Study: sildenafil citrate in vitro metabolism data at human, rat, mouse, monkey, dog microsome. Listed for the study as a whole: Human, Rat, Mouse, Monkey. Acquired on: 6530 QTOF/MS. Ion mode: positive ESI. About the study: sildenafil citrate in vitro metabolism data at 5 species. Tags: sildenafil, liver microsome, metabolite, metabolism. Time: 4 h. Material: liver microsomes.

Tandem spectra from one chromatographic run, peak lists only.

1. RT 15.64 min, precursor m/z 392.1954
Ion m/z	Relative intensity
136.059	999
277.093	873
331.060	608
258.872	494
100.048	461
194.931	431
115.021	368
196.932	359
243.997	358
175.874	352
214.037	310
257.999	267
256.907	237
246.056	233

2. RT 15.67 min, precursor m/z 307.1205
Ion m/z	Relative intensity
217.049	999
161.060	701
202.027	546
118.042	370
133.066	325
189.057	244
218.053	216
146.036	164
174.030	156
103.057	128
203.031	125
162.065	110
105.072	94
134.006	85

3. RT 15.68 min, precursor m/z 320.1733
Ion m/z	Relative intensity
100.047	999
120.954	443
202.911	368
198.924	306
200.920	283
186.911	225
184.894	219
188.925	195
135.023	175
149.094	166
160.897	145
196.215	137
112.967	132
217.032	128

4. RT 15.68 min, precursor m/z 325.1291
Ion m/z	Relative intensity
202.916	999
184.898	626
147.094	301
180.937	272
170.969	230
126.883	182
132.964	172
103.960	164
220.919	159
127.875	153
216.858	153
157.875	124
196.962	120
135.039	104

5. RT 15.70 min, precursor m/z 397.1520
Ion m/z	Relative intensity
252.948	999
280.890	994
202.911	680
123.082	551
164.945	492
262.888	428
332.748	265
136.061	233
158.085	224
253.852	223
193.062	215
184.898	188
104.006	187
168.001	185

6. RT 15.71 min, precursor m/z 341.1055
Ion m/z	Relative intensity
202.908	999
220.915	626
122.967	405
104.110	358
195.985	254
154.879	221
130.954	214
116.968	184
140.921	173
178.951	147
136.060	137
203.083	101
109.060	80
185.782	78

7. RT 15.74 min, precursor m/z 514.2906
Ion m/z	Relative intensity
100.045	999
338.797	414
220.966	362
202.898	337
390.812	329
255.072	277
101.074	271
324.893	244
327.873	195
306.871	192
326.772	192
123.076	190
123.047	162
365.765	154

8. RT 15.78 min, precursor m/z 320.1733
Ion m/z	Relative intensity
121.058	999
202.916	863
141.063	540
184.896	538
100.045	470
243.065	386
146.040	375
165.912	365
200.917	340
138.909	331
196.967	296
132.966	253
146.940	198
258.906	194

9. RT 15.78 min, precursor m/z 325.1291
Ion m/z	Relative intensity
220.918	999
202.913	544
155.083	452
127.875	431
148.910	430
172.861	397
106.968	383
100.970	369
122.943	352
160.957	282
132.884	279
109.100	264
135.917	231
206.930	221

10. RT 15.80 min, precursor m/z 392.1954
Ion m/z	Relative intensity
136.060	999
108.046	899
262.899	800
100.045	596
198.938	573
340.843	500
249.107	391
197.927	386
215.853	301
145.014	293
137.059	232
188.925	231
214.865	221
109.964	220

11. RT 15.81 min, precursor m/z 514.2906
Ion m/z	Relative intensity
100.051	999
245.081	615
175.051	303
183.125	301
233.825	297
219.867	275
150.053	258
282.818	211
411.200	204
317.879	194
139.074	146
377.754	134
320.902	120
370.849	107

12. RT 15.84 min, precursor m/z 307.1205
Ion m/z	Relative intensity
217.050	999
202.028	513
161.062	436
189.057	302
118.041	278
133.067	253
218.054	219
146.041	171
162.067	170
174.034	164
202.917	112
147.037	103
105.071	100
134.072	73

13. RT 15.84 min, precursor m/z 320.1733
Ion m/z	Relative intensity
100.050	999
202.909	699
220.916	341
125.063	321
186.031	288
122.949	251
201.925	246
167.906	215
109.104	203
120.948	202
133.061	196
198.952	162
149.045	157
100.985	151

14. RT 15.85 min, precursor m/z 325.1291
Ion m/z	Relative intensity
202.914	999
220.921	639
114.996	317
128.959	240
127.868	210
284.884	176
162.943	169
130.959	161
121.049	154
262.881	150
130.015	146
194.921	128
204.910	116
178.946	115

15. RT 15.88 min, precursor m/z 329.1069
Ion m/z	Relative intensity
159.907	999
130.988	543
243.897	451
209.175	268
118.915	255
235.927	245
119.040	230
162.910	226
244.913	204
108.086	195
277.305	112
129.984	107
139.976	101
279.159	99

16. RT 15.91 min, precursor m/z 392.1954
Ion m/z	Relative intensity
100.049	999
284.159	464
335.184	367
186.910	359
188.021	331
212.909	320
181.109	305
178.943	299
326.025	272
182.914	252
105.008	251
260.964	249
214.854	239
159.023	233

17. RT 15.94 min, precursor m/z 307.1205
Ion m/z	Relative intensity
217.052	999
161.061	788
133.066	497
189.054	408
202.028	342
174.031	342
146.038	313
103.054	278
118.043	240
218.056	200
134.071	115
188.906	108
133.999	84
171.035	74

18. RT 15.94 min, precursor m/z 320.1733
Ion m/z	Relative intensity
100.047	999
202.910	436
111.924	384
182.916	304
220.911	220
200.919	215
126.919	211
116.920	193
180.976	148
143.916	145
226.879	133
134.960	130
172.951	113
104.972	100

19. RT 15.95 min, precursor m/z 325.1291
Ion m/z	Relative intensity
202.911	999
220.921	951
231.934	385
144.910	369
108.960	272
292.024	270
117.073	267
160.892	251
178.934	233
314.810	232
127.877	225
171.853	214
127.945	210
130.928	194

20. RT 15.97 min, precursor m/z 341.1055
Ion m/z	Relative intensity
178.952	999
115.057	896
202.903	893
196.116	681
184.897	562
241.901	513
220.917	495
174.039	474
174.872	462
116.081	399
155.021	330
134.896	305
304.840	298
168.871	214

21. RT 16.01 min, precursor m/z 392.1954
Ion m/z	Relative intensity
130.072	999
170.964	803
233.900	563
311.827	554
100.047	512
292.847	499
161.029	486
216.931	382
242.891	314
270.867	311
150.057	293
108.039	256
145.099	237
248.034	227

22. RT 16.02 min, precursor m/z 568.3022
Ion m/z	Relative intensity
402.275	999
392.995	831
129.098	542
355.879	449
100.048	405
136.074	356
217.048	305
224.107	302
181.081	239
256.078	220
337.861	193
348.876	189
463.705	174
213.118	169

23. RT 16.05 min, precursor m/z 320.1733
Ion m/z	Relative intensity
202.901	999
134.038	783
186.912	636
174.065	518
106.004	498
125.055	489
101.018	403
100.044	380
316.157	329
104.939	328
106.967	321
188.902	319
160.906	317
126.980	280

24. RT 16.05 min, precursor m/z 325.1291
Ion m/z	Relative intensity
202.910	999
183.877	281
208.981	253
186.905	224
147.069	214
182.904	194
314.977	175
244.882	173
162.921	161
184.905	161
134.962	121
171.860	116
232.859	111
204.941	104

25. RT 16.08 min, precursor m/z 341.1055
Ion m/z	Relative intensity
184.897	999
202.906	994
178.903	659
136.066	552
123.078	549
127.867	389
220.922	282
157.926	158
133.045	133
238.866	132
190.908	127
156.113	121
204.972	113
233.951	107

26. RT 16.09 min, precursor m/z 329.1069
Ion m/z	Relative intensity
242.879	999
195.061	789
209.107	698
121.993	673
109.019	544
140.916	509
213.858	481
211.009	399
190.917	383
109.041	363
128.958	360
142.063	310
138.975	264
170.978	254

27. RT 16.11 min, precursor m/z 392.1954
Ion m/z	Relative intensity
100.048	999
173.043	839
232.870	535
233.986	502
121.055	488
376.870	429
160.055	419
217.047	299
302.863	292
208.030	280
155.913	274
274.872	270
190.852	265
275.949	261

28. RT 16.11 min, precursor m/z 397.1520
Ion m/z	Relative intensity
302.835	999
220.912	835
145.047	581
291.007	494
214.084	476
192.887	387
135.079	321
119.036	321
262.872	310
222.916	290
120.083	290
298.784	288
182.857	266
363.284	247

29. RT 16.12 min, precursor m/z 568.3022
Ion m/z	Relative intensity
125.061	999
100.047	692
386.817	678
157.106	650
102.052	619
111.046	582
279.123	514
343.816	397
400.319	378
347.856	378
437.174	235
294.112	231
263.111	210
254.887	194

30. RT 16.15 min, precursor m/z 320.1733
Ion m/z	Relative intensity
202.917	999
220.919	788
100.049	548
120.955	380
125.059	363
177.062	331
112.967	298
152.904	256
150.004	248
200.925	244
149.053	240
144.912	229
126.990	220
233.036	201

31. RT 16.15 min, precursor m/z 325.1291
Ion m/z	Relative intensity
202.906	999
262.886	340
193.892	338
146.969	281
232.862	256
186.914	248
132.970	226
189.935	213
144.939	207
235.073	203
137.056	182
220.922	174
196.954	157
182.914	152

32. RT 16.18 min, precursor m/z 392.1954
Ion m/z	Relative intensity
258.885	999
221.899	997
211.027	646
230.982	622
138.053	611
108.044	543
240.818	470
147.109	442
298.949	423
214.035	380
184.957	283
105.090	230
264.860	230
139.026	229

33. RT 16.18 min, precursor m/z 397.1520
Ion m/z	Relative intensity
196.934	999
280.878	856
306.890	654
141.931	627
208.893	619
114.089	596
176.906	532
206.897	527
263.892	525
220.923	485
195.113	481
327.129	463
189.050	458
234.831	355

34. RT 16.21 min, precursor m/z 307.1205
Ion m/z	Relative intensity
217.053	999
202.026	511
189.057	344
161.061	316
146.039	306
133.066	254
218.057	252
103.054	238
202.910	128
203.032	122
174.034	118
214.059	112
118.039	107
134.001	83

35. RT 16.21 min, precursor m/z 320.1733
Ion m/z	Relative intensity
100.046	999
220.917	794
125.062	787
200.924	561
165.066	512
172.936	414
112.961	413
250.043	388
139.913	320
272.811	309
147.092	297
168.910	277
184.887	271
100.087	256

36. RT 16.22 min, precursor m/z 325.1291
Ion m/z	Relative intensity
202.909	999
220.921	638
196.964	193
194.886	171
274.164	163
161.913	154
202.857	133
200.991	131
120.041	130
140.008	124
151.072	108
171.861	99
118.948	94
262.896	93

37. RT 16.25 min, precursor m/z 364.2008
Ion m/z	Relative intensity
202.910	999
194.050	854
111.043	805
145.018	588
232.872	585
165.035	560
289.110	525
197.134	510
152.905	484
285.904	435
182.902	386
303.093	366
100.911	343
220.926	325

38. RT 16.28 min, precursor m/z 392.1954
Ion m/z	Relative intensity
136.063	999
229.892	375
101.053	358
216.919	336
252.883	293
285.895	253
166.948	235
127.080	186
164.916	182
210.931	167
243.851	153
213.852	126
108.034	120
153.857	116

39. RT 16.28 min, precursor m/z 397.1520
Ion m/z	Relative intensity
270.818	999
220.918	966
288.342	545
123.042	487
244.871	430
262.871	416
298.860	396
240.856	309
198.943	264
156.891	262
280.893	212
207.925	186
216.932	140
258.900	124

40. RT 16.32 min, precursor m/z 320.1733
Ion m/z	Relative intensity
100.048	999
202.912	519
152.957	428
114.999	323
140.963	208
101.036	183
144.018	169
242.891	169
233.052	167
220.915	167
217.043	152
170.940	148
314.883	148
128.981	147

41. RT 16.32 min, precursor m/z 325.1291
Ion m/z	Relative intensity
202.907	999
220.915	559
223.967	218
135.011	168
140.959	162
128.947	160
134.960	144
160.901	141
222.927	128
123.083	124
141.022	111
131.085	105
100.950	97
194.806	93

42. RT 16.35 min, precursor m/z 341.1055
Ion m/z	Relative intensity
202.910	999
178.947	877
140.949	639
187.871	625
148.924	438
140.915	290
118.960	264
183.038	248
144.903	228
234.937	215
128.070	199
138.905	189
180.876	175
282.839	171

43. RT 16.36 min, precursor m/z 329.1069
Ion m/z	Relative intensity
135.030	999
224.857	938
182.909	779
156.887	718
152.903	626
134.889	557
242.889	542
264.889	488
172.857	469
148.908	467
234.917	449
148.993	393
129.867	336
155.895	301

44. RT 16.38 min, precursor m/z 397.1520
Ion m/z	Relative intensity
211.908	999
234.084	646
287.955	627
221.878	597
302.856	577
255.004	571
108.044	570
117.072	547
220.025	508
325.131	471
232.892	423
235.113	327
280.901	278
197.015	252

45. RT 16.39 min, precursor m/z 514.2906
Ion m/z	Relative intensity
100.043	999
119.045	747
285.089	400
384.760	371
320.860	364
458.790	272
161.078	220
292.950	153
482.197	142
407.836	127
278.818	120
304.125	90
263.873	73
278.079	61

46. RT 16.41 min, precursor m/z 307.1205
Ion m/z	Relative intensity
217.053	999
161.060	806
146.037	601
189.055	589
202.029	422
118.043	309
133.065	221
174.032	188
103.053	139
218.051	134
147.037	134
134.001	120
203.032	116
162.062	112

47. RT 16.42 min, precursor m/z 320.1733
Ion m/z	Relative intensity
102.962	999
202.922	875
186.923	805
178.938	735
147.992	671
140.959	624
124.049	507
144.917	400
146.905	363
130.975	343
159.899	326
120.947	308
216.923	290
208.931	223

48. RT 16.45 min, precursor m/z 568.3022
Ion m/z	Relative intensity
100.048	999
294.126	933
333.090	777
185.104	649
412.974	617
152.146	309
381.844	291
358.800	289
467.303	260
508.888	239
331.839	227
404.814	220
500.814	146
407.138	141

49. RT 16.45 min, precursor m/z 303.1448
Ion m/z	Relative intensity
217.050	999
189.051	389
146.040	349
108.047	279
161.057	241
124.943	225
110.957	206
105.039	182
229.054	153
140.953	133
118.041	94
120.918	92
202.021	89
132.921	88

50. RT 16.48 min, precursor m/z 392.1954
Ion m/z	Relative intensity
100.048	999
105.066	340
301.860	278
136.063	269
268.908	228
197.852	225
101.052	224
214.855	211
201.938	174
289.880	167
209.999	162
148.045	152
140.957	138
178.893	129

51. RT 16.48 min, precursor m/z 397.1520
Ion m/z	Relative intensity
122.069	999
272.994	508
189.920	456
141.043	447
220.927	416
217.900	270
130.162	263
191.057	249
267.132	201
302.868	186
207.948	181
294.143	180
228.926	180
260.846	176

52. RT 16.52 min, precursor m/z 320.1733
Ion m/z	Relative intensity
100.044	999
202.911	704
146.933	324
184.920	299
177.020	260
148.964	234
119.999	232
196.967	230
182.924	226
166.966	210
116.036	199
194.068	165
105.067	164
132.914	155

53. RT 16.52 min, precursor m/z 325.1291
Ion m/z	Relative intensity
108.087	999
184.906	659
171.862	563
202.909	490
200.914	487
100.013	448
170.914	433
134.962	403
164.934	380
140.951	369
107.047	363
144.951	284
221.921	268
176.887	267

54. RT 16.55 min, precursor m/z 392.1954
Ion m/z	Relative intensity
234.889	999
136.068	932
242.894	720
171.925	563
238.947	525
244.937	511
197.930	495
246.910	468
268.911	367
148.034	362
227.892	296
262.899	295
275.033	288
184.900	286

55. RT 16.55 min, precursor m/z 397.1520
Ion m/z	Relative intensity
278.904	999
328.846	959
189.933	851
105.067	788
283.882	601
202.915	533
186.958	390
306.851	355
220.914	249
280.894	249
320.869	240
159.999	223
318.822	219
151.931	214

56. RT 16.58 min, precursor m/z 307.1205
Ion m/z	Relative intensity
217.052	999
161.062	480
202.027	463
146.040	399
118.042	344
189.053	324
133.064	284
218.054	164
133.999	149
203.028	133
162.065	111
105.069	103
171.039	100
202.908	92

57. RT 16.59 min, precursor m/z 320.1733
Ion m/z	Relative intensity
100.053	999
156.950	796
195.077	755
220.929	520
158.961	509
198.928	418
155.116	402
202.023	356
121.068	334
198.863	299
126.008	263
125.066	262
140.915	262
188.942	258

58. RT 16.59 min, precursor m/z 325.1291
Ion m/z	Relative intensity
202.911	999
146.932	851
184.902	750
140.954	659
264.893	611
168.897	608
220.916	550
112.968	512
186.909	478
215.862	451
247.877	330
234.848	315
102.094	294
120.952	265

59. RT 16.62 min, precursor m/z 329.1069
Ion m/z	Relative intensity
138.988	999
149.039	793
143.080	748
162.901	725
186.872	702
146.060	697
140.910	669
180.935	616
136.877	532
214.884	469
150.948	465
112.117	404
124.957	342
157.872	319

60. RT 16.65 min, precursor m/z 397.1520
Ion m/z	Relative intensity
220.922	999
323.095	711
200.913	620
236.900	594
280.888	496
264.895	448
131.029	388
271.847	345
232.894	341
150.052	311
180.859	293
232.133	269
138.969	264
136.078	252

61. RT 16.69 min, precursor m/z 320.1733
Ion m/z	Relative intensity
202.910	999
101.059	598
100.047	535
217.050	273
132.923	272
155.918	269
183.920	249
148.965	245
295.805	225
237.979	219
156.973	187
134.957	163
229.013	156
184.900	145

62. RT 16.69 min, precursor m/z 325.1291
Ion m/z	Relative intensity
202.908	999
220.913	375
106.009	354
139.911	333
210.933	271
171.866	250
159.008	239
128.944	214
164.940	213
110.958	194
160.919	187
106.948	186
178.876	155
192.886	125

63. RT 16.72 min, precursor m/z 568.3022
Ion m/z	Relative intensity
100.047	999
329.780	404
171.073	375
300.073	302
130.086	299
165.086	249
290.856	240
210.962	166
332.958	138
549.682	110
424.752	108
461.793	108
498.753	108
195.093	101

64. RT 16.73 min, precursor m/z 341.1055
Ion m/z	Relative intensity
202.908	999
127.075	605
220.923	287
300.808	196
160.983	144
123.869	103
107.084	98
178.942	87
246.881	85
221.892	75
124.025	63
180.924	55
210.845	44

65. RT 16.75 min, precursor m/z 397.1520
Ion m/z	Relative intensity
199.039	999
302.869	753
241.868	542
189.884	525
254.884	518
220.880	473
220.914	431
256.907	429
169.010	365
238.870	334
113.965	326
202.920	295
151.924	268
123.080	242

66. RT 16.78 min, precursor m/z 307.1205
Ion m/z	Relative intensity
217.049	999
133.065	553
161.059	529
202.028	514
146.036	355
189.055	235
118.043	222
218.057	205
174.033	155
147.041	105
163.071	102
105.067	96
160.057	94
145.063	92

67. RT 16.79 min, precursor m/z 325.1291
Ion m/z	Relative intensity
175.891	999
202.910	970
227.865	829
220.924	559
140.953	531
206.908	488
134.964	459
248.151	449
186.914	436
129.964	392
217.012	385
196.962	341
170.872	313
140.919	306

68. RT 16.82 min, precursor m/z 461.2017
Ion m/z	Relative intensity
283.125	999
284.123	283
311.154	145
299.111	137
312.164	136
254.078	121
313.160	105
267.141	97
266.105	96
255.112	92
213.118	90
136.067	69
269.150	64
286.142	56

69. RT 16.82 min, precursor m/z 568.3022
Ion m/z	Relative intensity
162.101	999
390.809	703
117.047	496
353.052	440
201.110	434
186.122	355
100.049	309
109.102	307
190.088	292
360.917	291
143.067	248
306.137	234
365.179	217
302.962	208

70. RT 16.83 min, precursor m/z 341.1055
Ion m/z	Relative intensity
202.909	999
124.992	525
124.061	443
188.958	402
162.919	352
152.990	347
261.907	317
249.832	302
222.864	289
137.926	270
221.173	251
127.090	228
220.918	226
156.101	225

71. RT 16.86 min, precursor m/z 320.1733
Ion m/z	Relative intensity
100.048	999
202.913	482
140.954	407
162.902	352
178.993	320
108.959	294
166.972	287
125.058	262
137.961	251
161.061	249
184.904	215
101.054	209
185.905	187
126.940	179

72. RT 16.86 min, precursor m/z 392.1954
Ion m/z	Relative intensity
100.048	999
240.954	908
248.827	903
136.063	892
199.943	676
172.929	494
101.053	454
233.041	431
242.891	425
272.899	411
274.846	321
258.906	300
109.057	296
250.890	274

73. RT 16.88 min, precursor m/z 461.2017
Ion m/z	Relative intensity
283.122	999
284.125	358
311.152	252
299.118	191
255.125	179
312.159	147
254.081	101
313.165	88
239.092	75
285.135	74
297.145	69
256.117	67
253.088	53
241.070	47

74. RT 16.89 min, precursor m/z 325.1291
Ion m/z	Relative intensity
202.905	999
182.991	502
117.071	488
210.926	408
246.872	391
140.959	379
220.923	378
157.049	331
148.897	314
178.952	300
120.966	281
232.888	273
312.156	239
200.920	238

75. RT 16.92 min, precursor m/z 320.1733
Ion m/z	Relative intensity
100.047	999
125.056	657
136.920	583
205.052	496
140.966	411
117.033	370
107.929	346
220.928	339
172.052	280
101.963	264
184.897	264
202.907	255
198.839	234
191.883	226

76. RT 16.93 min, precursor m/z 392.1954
Ion m/z	Relative intensity
100.045	999
245.958	334
110.066	236
136.066	197
216.904	190
242.885	175
174.868	174
120.076	158
137.062	149
196.089	148
200.929	146
340.866	143
127.106	117
224.871	110

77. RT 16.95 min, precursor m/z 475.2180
Ion m/z	Relative intensity
100.098	999
298.096	775
311.152	566
260.915	495
283.122	493
244.864	484
310.153	445
343.140	431
390.826	347
301.146	336
101.104	329
295.939	296
320.859	277
275.843	266

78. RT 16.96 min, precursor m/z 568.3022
Ion m/z	Relative intensity
442.152	999
145.090	954
226.914	769
155.003	679
441.992	530
505.154	515
415.857	499
212.141	365
181.098	352
324.123	222
407.169	191
448.025	180
332.355	166
472.967	165

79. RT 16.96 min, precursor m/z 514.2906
Ion m/z	Relative intensity
311.018	999
299.113	508
355.812	380
320.114	365
281.100	365
341.818	303
255.923	293
341.072	276
208.938	263
190.996	255
239.088	236
489.083	234
396.845	187
327.196	176

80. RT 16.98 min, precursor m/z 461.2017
Ion m/z	Relative intensity
283.121	999
284.125	220
312.160	154
311.153	153
254.085	145
299.115	144
285.134	96
255.119	93
282.114	57
256.120	46
377.139	42

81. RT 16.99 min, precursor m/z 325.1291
Ion m/z	Relative intensity
202.913	999
220.919	599
140.958	248
127.874	193
171.867	193
160.960	185
306.090	177
177.892	176
278.065	167
262.881	135
134.959	128
112.969	117
272.863	112
172.869	102

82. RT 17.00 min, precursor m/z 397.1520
Ion m/z	Relative intensity
136.067	999
206.038	716
265.027	403
264.883	394
214.938	342
282.908	303
202.908	263
254.992	262
228.931	262
292.801	211
208.095	201
285.898	187
232.908	181
148.905	175

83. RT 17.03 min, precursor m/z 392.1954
Ion m/z	Relative intensity
136.063	999
274.836	600
253.936	556
152.906	522
152.943	499
154.942	466
112.965	419
180.946	416
100.046	284
232.864	281
135.103	267
244.883	265
191.919	251
183.235	227

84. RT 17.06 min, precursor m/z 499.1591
Ion m/z	Relative intensity
270.818	999
108.039	618
315.897	402
404.850	324
275.813	280
173.073	255
311.004	194
463.025	168
108.073	153
406.169	153
318.792	146
434.732	145
288.869	132
266.045	132

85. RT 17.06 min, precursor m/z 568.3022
Ion m/z	Relative intensity
100.049	999
363.792	478
129.040	350
433.852	267
171.076	252
125.055	231
101.051	205
396.188	190
106.068	171
219.098	160
147.110	132
269.136	118
375.825	118
238.998	115

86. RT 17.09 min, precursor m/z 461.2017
Ion m/z	Relative intensity
283.122	999
284.126	245
299.116	210
312.157	167
311.147	113
254.086	98
255.118	94
282.113	74
285.130	73
166.100	50
226.091	49
256.120	46
253.074	44
377.134	42

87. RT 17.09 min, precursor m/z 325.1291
Ion m/z	Relative intensity
202.912	999
178.881	641
184.899	508
171.861	483
220.916	470
116.975	408
160.932	377
208.925	331
156.893	323
160.961	292
220.873	262
180.935	250
150.980	239
102.946	235

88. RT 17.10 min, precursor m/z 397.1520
Ion m/z	Relative intensity
173.953	999
276.907	867
166.936	729
209.079	704
178.902	627
127.074	617
135.975	407
187.956	281
217.877	270
270.928	250
106.967	226
131.079	179
261.905	162
146.103	155

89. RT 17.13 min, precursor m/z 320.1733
Ion m/z	Relative intensity
100.048	999
202.906	902
122.947	663
198.927	364
175.971	353
259.099	335
183.932	335
133.927	285
137.053	285
145.059	256
132.917	202
223.075	185
162.978	172
189.190	155

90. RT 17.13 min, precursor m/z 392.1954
Ion m/z	Relative intensity
100.047	999
108.044	956
202.980	802
244.891	591
152.983	526
214.932	514
242.884	439
151.064	322
214.866	309
216.915	301
193.102	277
198.882	270
200.872	246
237.068	225

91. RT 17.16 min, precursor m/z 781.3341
Ion m/z	Relative intensity
475.215	999
476.225	514
289.108	442
307.121	420
217.051	378
477.242	124
100.095	108
313.177	97
290.113	80
301.975	78
312.154	76
737.088	64
291.105	56
476.942	53
